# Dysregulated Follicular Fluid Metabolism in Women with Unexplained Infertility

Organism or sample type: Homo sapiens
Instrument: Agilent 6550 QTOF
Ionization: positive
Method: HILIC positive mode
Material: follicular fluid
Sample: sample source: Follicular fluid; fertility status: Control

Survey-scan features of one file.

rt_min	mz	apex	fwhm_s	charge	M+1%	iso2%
6.36	226.1094	6.8e3	30	-	-	-
6.36	161.1633	6.8e3	35	-	-	-
6.36	604.3435	6.8e3	13	-	-	-
6.36	522.2848	6.8e3	16	-	-	-
6.36	344.1701	6.8e3	26	-	-	-
6.36	188.1374	6.7e3	27	-	-	-
6.36	288.1999	6.7e3	20	-	-	-
6.36	360.1555	6.6e3	34	-	-	-
6.36	256.1222	6.6e3	26	-	-	-
6.36	426.2742	6.5e3	30	-	-	-
6.36	170.1272	6.4e3	80	-	-	-
6.36	303.2477	6.4e3	24	-	-	-
6.36	545.2702	6.1e3	23	-	-	-
6.36	680.3704	6.0e3	34	-	-	-
6.36	224.1852	6.0e3	16	-	-	-
6.36	398.2442	5.9e3	20	-	-	-
6.36	181.1432	5.7e3	31	-	-	-
6.36	467.2996	5.5e3	20	-	-	-
6.36	215.1846	5.4e3	16	-	-	-
6.36	550.3272	5.4e3	27	-	-	-
6.36	142.1320	5.4e3	41	-	-	-
6.36	115.0857	5.3e3	20	-	-	-
6.36	158.1631	5.2e3	16	-	-	-
6.36	307.1667	5.1e3	72	-	-	-
6.36	367.2383	5.1e3	46	-	-	-
6.36	441.2880	5.0e3	13	-	-	-
6.36	225.1684	5.0e3	42	-	-	-
6.36	339.2463	4.9e3	61	-	-	-
6.36	376.1491	4.9e3	27	-	-	-
6.36	348.1952	4.7e3	61	-	-	-
6.36	217.1636	4.6e3	27	-	-	-
6.36	419.2611	4.6e3	28	-	-	-
6.36	337.2290	4.6e3	41	-	-	-
6.36	345.2209	4.4e3	16	-	-	-
6.36	417.2125	4.1e3	38	-	-	-
6.36	261.1257	4.0e3	65	-	-	-
6.36	522.3444	3.9e3	16	-	-	-
6.40	564.3130	1.1e4	19	-	-	-
6.40	236.1469	9.9e3	23	-	-	-
6.40	679.3760	9.9e3	20	-	-	-
6.40	592.3390	9.8e3	19	-	-	-
6.40	622.3543	9.3e3	16	-	-	-
6.40	651.3779	9.2e3	23	-	-	-
6.40	665.3619	8.9e3	17	-	-	-
6.40	481.2774	8.8e3	27	-	-	-
6.40	653.3619	8.8e3	17	-	-	-
6.40	637.3593	8.6e3	23	-	-	-
6.40	497.3079	8.3e3	34	-	-	-
6.40	420.2612	8.3e3	13	-	-	-
6.40	579.3220	8.2e3	19	-	-	-
6.40	568.3370	7.3e3	20	-	-	-
6.40	649.3655	7.1e3	16	-	-	-
6.40	469.2792	6.9e3	13	-	-	-
6.40	552.3105	6.8e3	23	-	-	-
6.40	620.3392	6.7e3	16	-	-	-
6.40	459.1828	6.6e3	30	-	-	-
6.40	439.2683	6.5e3	23	-	-	-
6.40	536.3094	6.2e3	27	-	-	-
6.40	262.9046	6.2e3	68	-	-	-
6.40	471.1789	6.2e3	20	-	-	-
6.40	530.2704	6.1e3	19	-	-	-
6.40	663.3676	6.0e3	13	-	-	-
6.40	638.3528	5.6e3	13	-	-	-
6.40	564.3477	5.2e3	23	-	-	-
6.40	238.1094	5.1e3	38	-	-	-
6.40	540.3147	5.0e3	13	-	-	-
6.40	154.1323	4.3e3	61	-	-	-
6.46	227.1482	1.0e4	87	-	-	-
6.46	594.3550	8.0e3	23	-	-	-
6.46	778.5090	7.0e3	19	-	-	-
6.46	667.3749	6.9e3	17	-	-	-
6.46	695.3721	5.4e3	14	-	-	-
6.46	432.1495	5.1e3	48	-	-	-
6.46	724.3968	4.6e3	34	-	-	-
6.46	312.1987	4.5e3	72	-	-	-
6.46	100.1108	3.2e3	65	-	-	-
6.52	703.5683	1.0e4	58	-	-	-
6.52	406.1527	9.6e3	18	-	-	-
6.52	198.1223	6.9e3	68	-	-	-
6.52	310.1606	6.8e3	71	-	-	-
6.52	129.1008	6.3e3	43	-	-	-
6.52	310.1814	5.7e3	69	-	-	-
6.52	785.5809	4.9e3	52	-	-	-
6.52	573.3201	4.6e3	42	-	-	-
6.52	346.7094	4.2e3	27	-	-	-
6.52	389.2313	4.0e3	22	-	-	-
6.52	601.3502	3.7e3	42	-	-	-
6.52	537.3895	3.4e3	19	-	-	-
6.52	257.1580	3.3e3	45	-	-	-
6.52	473.2617	3.2e3	45	-	-	-
6.52	347.7154	3.1e3	27	-	-	-
6.57	456.1172	4.6e3	42	-	-	-
6.57	347.1250	3.8e3	38	-	-	-
6.57	299.1790	3.6e3	83	-	-	-
6.57	280.1775	2.9e3	45	-	-	-
6.64	194.1162	9.6e3	46	-	-	-
6.64	121.0742	2.2e3	32	-	-	-
6.77	241.1564	8.6e3	45	-	-	-
6.77	294.1519	7.0e3	30	-	-	-
6.83	276.1418	8.8e3	23	-	-	-
6.83	100.0749	5.9e3	23	-	-	-
6.83	192.1211	2.9e3	38	-	-	-
6.90	504.2524	7.4e3	23	-	-	-
6.90	218.2197	6.8e3	38	-	-	-
6.90	382.2460	2.7e3	22	-	-	-
6.90	375.2347	2.6e3	20	-	-	-
6.90	418.7539	2.6e3	27	-	-	-
6.90	403.7479	2.4e3	23	-	-	-
6.90	446.2576	2.4e3	34	-	-	-
6.90	503.3019	2.2e3	23	-	-	-
6.96	224.1293	9.4e3	83	-	-	-
6.96	565.5615	8.8e3	61	1	43	-
6.96	365.1028	6.9e3	18	-	-	-
6.96	159.0747	6.8e3	20	-	-	-
6.96	338.3388	6.4e3	45	-	-	-
6.96	119.0858	5.4e3	45	-	-	-
6.96	145.0969	4.0e3	42	-	-	-
6.96	361.0947	3.8e3	35	-	-	-
6.96	531.4021	3.7e3	38	-	-	-
6.96	476.2948	3.6e3	64	-	-	-
6.96	505.3081	3.6e3	45	-	-	-
6.96	342.1387	3.6e3	20	-	-	-
6.96	254.1040	3.5e3	35	-	-	-
6.96	434.2708	3.3e3	34	-	-	-
6.96	538.3142	2.8e3	19	-	-	-
6.96	333.1783	2.7e3	71	-	-	-
6.96	195.1208	2.7e3	35	-	-	-
6.96	405.7474	2.6e3	19	-	-	-
6.96	334.7071	2.4e3	19	-	-	-
6.96	504.3023	2.4e3	15	-	-	-
6.96	540.2971	2.3e3	30	-	-	-
7.02	537.5303	1.1e4	55	1	38	-
7.02	663.4473	1.0e4	51	-	-	-
7.02	150.1110	8.1e3	72	-	-	-
7.02	451.2260	7.5e3	38	-	-	-
7.02	184.1061	7.0e3	61	-	-	-
7.02	309.1799	7.0e3	34	-	-	-
7.02	158.0912	6.9e3	22	-	-	-
7.02	230.2456	5.7e3	45	-	-	-
7.02	250.9852	5.4e3	38	-	-	-
7.02	330.1462	4.8e3	71	-	-	-
7.02	220.1524	4.5e3	30	-	-	-
7.02	355.0168	3.9e3	38	-	-	-
7.02	242.1269	3.7e3	42	-	-	-
7.02	381.1860	3.7e3	30	-	-	-
7.02	325.1429	3.2e3	42	-	-	-
7.02	113.0698	3.1e3	35	-	-	-
7.02	267.1250	3.0e3	34	-	-	-
7.02	246.2405	2.9e3	38	-	-	-
7.02	474.2347	2.9e3	22	-	-	-
7.02	522.2760	2.8e3	18	-	-	-
7.02	198.1400	2.7e3	27	-	-	-
7.02	342.2145	2.4e3	30	-	-	-
7.10	229.1163	9.2e3	22	-	-	-
7.10	137.0251	8.5e3	68	-	-	-
7.10	136.0605	6.6e3	45	-	-	-
7.10	161.1274	6.0e3	26	-	-	-
7.10	250.0769	5.9e3	42	-	-	-
7.10	102.1267	5.6e3	52	-	-	-
7.10	191.0722	4.6e3	30	-	-	-
7.10	139.0488	4.5e3	38	-	-	-
7.10	216.1312	4.0e3	45	-	-	-
7.10	241.1266	4.0e3	27	-	-	-
7.10	169.0958	3.5e3	45	-	-	-
7.10	245.1573	3.2e3	38	-	-	-
7.10	520.3144	3.2e3	57	-	-	-
7.10	447.2239	2.8e3	30	-	-	-
7.10	302.1839	2.7e3	20	-	-	-
7.10	275.2749	2.7e3	38	-	-	-
7.10	363.1744	2.3e3	34	-	-	-
7.16	102.0539	9.1e3	19	-	-	-
7.16	467.2672	4.4e3	89	-	-	-
7.16	438.2375	4.3e3	640	-	-	-
7.16	253.1618	4.0e3	143	-	-	-
7.16	325.1911	4.0e3	29	-	-	-
7.16	550.3249	3.3e3	35	-	-	-
7.16	450.2700	3.1e3	30	-	-	-
7.20	483.2899	1.0e4	18	1	40	-
7.20	412.2551	9.5e3	14	-	-	-
7.20	554.3277	8.8e3	18	1	35	-
7.20	426.2696	6.6e3	22	-	-	-
7.20	609.3663	4.2e3	34	-	-	-
7.20	341.2222	4.1e3	22	-	-	-
7.20	526.3029	4.0e3	29	-	-	-
7.20	420.2601	2.8e3	23	-	-	-
7.20	549.2657	2.6e3	47	-	-	-
7.20	649.3661	2.5e3	22	-	-	-
7.32	152.0360	1.0e4	15	-	-	-
7.40	157.1327	7.4e3	15	-	-	-
7.48	847.3719	9.0e3	15	-	-	-
7.48	576.2682	6.7e3	15	-	-	-
7.48	533.2265	5.9e3	15	-	-	-
7.48	523.2280	3.3e3	15	-	-	-
7.48	592.2646	3.3e3	15	-	-	-
7.48	647.3054	2.8e3	15	-	-	-
7.52	467.2136	8.9e3	19	-	-	-
7.52	115.0854	7.2e3	13	-	-	-
7.52	327.1704	6.2e3	602	-	-	-
7.52	551.2817	5.6e3	602	-	-	-
7.52	381.2124	5.2e3	144	-	-	-
7.52	547.2434	4.8e3	15	-	-	-
7.52	396.2269	4.6e3	85	-	-	-
7.52	341.1855	4.0e3	32	-	-	-
7.52	538.3042	3.5e3	13	-	-	-
7.52	412.2240	3.2e3	572	-	-	-
7.52	540.2880	2.6e3	110	-	-	-
7.57	116.0694	1.1e4	118	-	-	-
7.57	198.0829	9.3e3	13	-	-	-
7.57	130.0873	8.1e3	37	-	-	-
7.57	202.2250	4.2e3	86	-	-	-
7.57	132.0744	3.0e3	62	-	-	-
7.64	340.1882	8.4e3	605	-	-	-
7.64	137.0047	6.2e3	18	-	-	-
7.64	305.0948	6.0e3	14	-	-	-
7.64	211.0692	4.7e3	18	-	-	-
7.64	413.2609	3.5e3	48	-	-	-
7.64	473.2605	3.3e3	171	-	-	-
7.64	231.0815	2.8e3	20	-	-	-
7.64	129.1007	2.5e3	70	-	-	-
7.70	171.0748	1.1e4	15	-	-	-
7.70	114.1008	6.7e3	561	-	-	-
7.70	109.0745	4.0e3	134	-	-	-
7.70	162.0544	2.9e3	22	-	-	-
7.70	537.3896	2.8e3	79	-	-	-
7.70	128.0698	2.7e3	537	-	-	-
7.70	217.1026	2.4e3	37	-	-	-
7.70	198.1399	2.2e3	126	-	-	-
7.76	252.1054	6.5e3	22	-	-	-
7.76	216.0855	5.0e3	22	-	-	-
7.76	188.0908	3.5e3	63	-	-	-
7.76	169.0954	2.9e3	529	-	-	-
7.76	194.0840	2.1e3	37	-	-	-
7.76	474.2658	2.0e3	70	-	-	-
7.82	573.3185	4.6e3	145	-	-	-
7.82	294.1501	3.6e3	543	-	-	-
7.82	566.5645	3.4e3	130	-	-	-
7.82	216.1317	3.2e3	532	-	-	-
7.82	485.2840	3.0e3	233	-	-	-
7.82	125.0696	2.9e3	303	-	-	-
7.82	396.2191	2.9e3	42	-	-	-
7.82	121.0745	2.5e3	87	-	-	-
7.82	296.1712	2.1e3	71	-	-	-
7.82	294.1888	2.0e3	36	-	-	-
7.89	164.9284	7.1e3	142	-	-	-
7.89	268.1716	5.1e3	222	-	-	-
7.89	433.2388	2.7e3	23	-	-	-
7.89	559.5115	2.6e3	60	-	-	-
7.89	209.1376	2.4e3	397	-	-	-
7.94	201.1000	6.9e3	37	-	-	-
7.94	664.4519	6.2e3	140	-	-	-
7.94	225.0852	4.7e3	30	-	-	-
7.94	208.0595	3.5e3	15	-	-	-
7.94	210.0847	2.2e3	71	-	-	-
7.94	238.0663	2.2e3	19	-	-	-
8.01	157.0955	4.0e3	560	-	-	-
8.01	245.0610	2.6e3	71	-	-	-
8.08	276.0869	8.8e3	66	-	-	-
8.08	436.2249	2.5e3	112	-	-	-
8.08	611.2833	2.4e3	97	-	-	-
8.08	166.0938	2.3e3	79	-	-	-
8.08	300.1988	2.3e3	166	-	-	-
8.08	282.1514	2.2e3	74	-	-	-
8.08	273.1542	2.1e3	34	-	-	-
8.08	576.9212	2.0e3	63	-	-	-
8.08	153.0641	2.0e3	23	-	-	-
8.08	431.1533	1.9e3	38	-	-	-
8.14	242.0991	6.6e3	23	-	-	-
8.14	377.1841	2.2e3	88	-	-	-
8.20	202.1160	3.9e3	524	-	-	-
8.26	200.1005	9.0e3	11	-	-	-
8.26	410.2149	4.0e3	22	-	-	-
8.26	302.3027	4.0e3	259	-	-	-
8.26	275.2749	3.1e3	94	-	-	-
8.26	257.1582	2.9e3	593	-	-	-
8.26	101.0701	2.4e3	26	-	-	-
8.26	378.2043	2.0e3	42	-	-	-
8.26	564.3519	1.9e3	26	-	-	-
8.32	582.3224	2.0e3	79	-	-	-
8.38	157.0595	1.1e4	23	-	-	-
8.38	111.0531	9.0e3	64	-	-	-
8.38	276.1026	7.2e3	66	-	-	-
8.38	538.5334	4.0e3	137	-	-	-
8.38	136.0847	2.6e3	116	-	-	-
8.38	479.2359	2.1e3	34	-	-	-
8.38	162.0559	1.9e3	15	-	-	-
8.45	347.1249	4.7e3	90	-	-	-
8.45	264.1039	4.6e3	109	-	-	-
8.45	272.2560	2.7e3	263	-	-	-
8.45	102.0539	2.5e3	52	-	-	-
8.45	269.1582	2.5e3	483	-	-	-
8.45	127.0491	2.1e3	15	-	-	-
8.52	408.1981	5.3e3	608	-	-	-
8.52	245.1567	3.0e3	536	-	-	-
8.52	413.2537	3.0e3	35	-	-	-
8.52	188.1373	3.0e3	553	-	-	-
8.52	304.0800	2.9e3	406	-	-	-
8.52	331.0914	2.4e3	90	-	-	-
8.52	553.3833	2.3e3	57	-	-	-
8.52	284.3284	2.2e3	83	-	-	-
8.52	441.2362	2.1e3	68	-	-	-
8.57	100.1108	2.7e3	87	-	-	-
8.65	114.0901	3.3e3	31	-	-	-
8.65	353.9330	2.9e3	42	-	-	-
8.65	258.2765	2.3e3	120	-	-	-
8.65	427.2083	2.3e3	52	-	-	-
8.65	446.2469	2.2e3	30	-	-	-
8.71	251.0776	4.5e3	56	-	-	-
8.71	474.2379	2.7e3	239	-	-	-
8.71	377.1344	2.4e3	72	-	-	-
8.71	280.1773	2.1e3	30	-	-	-
8.71	146.9790	2.1e3	30	-	-	-
8.76	663.4475	1.1e4	140	-	-	-
8.76	253.1558	3.6e3	35	-	-	-
8.76	114.1262	2.6e3	34	-	-	-
8.76	184.0691	2.5e3	22	-	-	-
8.84	225.1684	2.5e3	101	-	-	-
8.84	218.2124	2.1e3	34	-	-	-
8.84	596.3378	2.0e3	40	-	-	-
8.89	124.0379	1.0e4	37	-	-	-
8.95	330.3335	2.1e3	79	-	-	-
9.02	704.5715	7.5e3	175	-	-	-
9.02	467.2618	2.6e3	129	-	-	-
9.02	120.0814	2.2e3	19	-	-	-
9.08	396.2185	2.8e3	41	-	-	-
9.08	281.0293	2.3e3	41	-	-	-
9.14	277.1095	5.0e3	70	-	-	-
9.14	265.0010	4.7e3	82	-	-	-
9.14	223.9747	4.7e3	73	-	-	-
9.14	241.0288	3.9e3	33	-	-	-
9.14	176.0992	2.6e3	63	-	-	-
9.14	515.4082	2.1e3	37	-	-	-
9.14	479.2322	1.9e3	19	-	-	-
9.21	811.6609	1.1e4	152	1	55	-
9.21	784.5769	1.0e4	156	-	-	-
9.21	731.5991	5.4e3	165	1	47	-
9.21	801.6761	4.5e3	149	1	50	-
9.21	206.0660	3.5e3	494	-	-	-
9.21	799.6610	3.3e3	138	1	63	-
9.21	808.5760	3.0e3	141	-	-	-
9.21	456.9634	3.0e3	196	-	-	-
9.21	377.0012	2.8e3	248	-	-	-
9.21	410.2402	2.6e3	64	-	-	-
9.21	293.1849	2.5e3	98	-	-	-
9.21	349.0712	2.4e3	22	-	-	-
9.21	317.1134	2.4e3	237	-	-	-
9.21	497.2447	2.3e3	51	-	-	-
9.27	432.1490	9.6e3	147	-	-	-
9.27	454.1180	9.4e3	145	-	-	-
9.27	810.5929	8.2e3	152	1	48	-
9.27	318.1884	6.2e3	22	-	-	-
9.27	360.0953	6.2e3	48	-	-	-
9.27	759.6285	5.7e3	145	1	59	-
9.27	531.4025	4.9e3	149	-	-	-
9.27	347.1386	4.6e3	109	-	-	-
9.27	812.6073	4.5e3	151	1	51	-
9.27	601.3497	4.4e3	134	-	-	-
9.27	469.1310	4.0e3	146	-	-	-
9.27	543.3471	3.8e3	36	-	-	-
9.27	431.1533	2.5e3	71	-	-	-
9.27	361.1560	2.5e3	473	-	-	-
9.32	785.6455	8.0e3	149	1	68	-
9.32	253.1605	3.7e3	116	-	-	-
9.32	355.2809	2.8e3	48	-	-	-
9.32	393.1168	2.7e3	36	-	-	-
9.32	705.5778	2.7e3	101	-	-	-
9.32	503.1868	2.6e3	33	-	-	-
9.32	516.4173	2.6e3	47	-	-	-
9.32	146.0866	2.5e3	56	-	-	-
9.32	305.0672	2.4e3	36	-	-	-
9.39	391.2806	5.3e3	185	-	-	-
9.39	515.3160	4.6e3	36	-	-	-
9.39	262.9044	4.0e3	145	-	-	-
9.39	232.0746	2.6e3	181	-	-	-
9.44	339.3421	3.7e3	146	-	-	-
9.44	419.3115	3.7e3	165	-	-	-
9.44	145.0303	2.9e3	48	-	-	-
9.44	341.3016	2.2e3	18	-	-	-
9.50	161.0603	1.1e4	67	-	-	-
9.50	382.8621	4.5e3	134	-	-	-
9.50	141.0353	4.0e3	60	-	-	-
9.50	142.9464	4.0e3	142	-	-	-
9.50	313.2706	3.4e3	40	-	-	-
9.50	111.0098	3.4e3	52	-	-	-
9.50	103.9546	3.4e3	278	-	-	-
9.50	139.0233	3.2e3	52	-	-	-
9.50	255.0329	2.1e3	19	-	-	-
9.57	237.0227	8.1e3	48	-	-	-
9.57	163.0408	6.9e3	59	-	-	-
9.57	205.0839	5.6e3	351	-	-	-
9.57	173.0614	5.2e3	59	-	-	-
9.57	115.0195	4.8e3	48	-	-	-
9.57	103.0199	4.2e3	55	-	-	-
9.57	104.0156	3.5e3	48	-	-	-
9.57	129.0355	3.1e3	40	-	-	-
9.57	179.0706	2.7e3	37	-	-	-
9.63	560.1857	9.7e3	19	-	-	-
9.63	301.1196	2.9e3	394	-	-	-
9.63	233.1176	2.6e3	36	-	-	-
9.69	277.1114	5.4e3	373	-	-	-
9.69	337.0061	4.1e3	255	-	-	-
